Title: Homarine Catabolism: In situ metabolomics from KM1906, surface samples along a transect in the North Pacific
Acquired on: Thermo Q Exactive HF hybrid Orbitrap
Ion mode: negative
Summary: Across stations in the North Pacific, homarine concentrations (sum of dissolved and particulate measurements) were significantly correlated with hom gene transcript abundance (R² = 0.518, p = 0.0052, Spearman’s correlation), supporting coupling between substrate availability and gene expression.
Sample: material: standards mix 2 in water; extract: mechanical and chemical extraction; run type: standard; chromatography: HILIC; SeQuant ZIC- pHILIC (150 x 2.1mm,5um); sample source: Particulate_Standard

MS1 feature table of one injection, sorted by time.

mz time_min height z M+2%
114.935 7.14 1.5e5 - -
212.133 7.14 1.3e5 - -
68.024 7.14 8.6e4 - -
87.008 7.14 6.1e4 - -
198.954 7.15 1.0e5 - -
63.961 7.15 6.8e4 - -
410.837 7.17 1.2e5 - -
148.112 7.18 1.1e5 - -
256.879 7.18 9.2e4 - -
137.986 7.18 7.6e4 - -
212.017 7.20 1.4e5 - -
233.924 7.20 7.5e4 - -
129.055 7.20 7.5e4 - -
132.056 7.23 3.6e5 - -
107.035 7.23 3.6e5 - -
118.040 7.23 1.6e5 - -
171.067 7.23 1.6e5 - -
61.001 7.24 2.2e5 - -
94.029 7.24 8.2e4 - -
196.903 7.24 5.8e4 - -
411.089 7.24 4.6e4 - -
100.039 7.26 6.4e4 - -
431.134 7.27 1.0e5 - -
187.061 7.29 7.0e4 - -
283.630 7.29 5.7e4 - -
146.024 7.29 5.6e4 - -
61.027 7.29 5.1e4 - -
176.990 7.30 1.1e5 - -
560.876 7.30 9.4e4 - -
297.153 7.30 8.5e4 - -
227.042 7.32 1.1e5 - -
139.021 7.33 8.4e4 - -
63.961 7.33 5.8e4 - -
136.957 7.33 5.8e4 - -
155.946 7.35 1.6e5 - -
78.973 7.35 6.4e4 - -
117.091 7.37 1.5e5 - -
95.028 7.37 1.4e5 - -
100.970 7.37 8.3e4 - -
140.026 7.37 8.2e4 - -
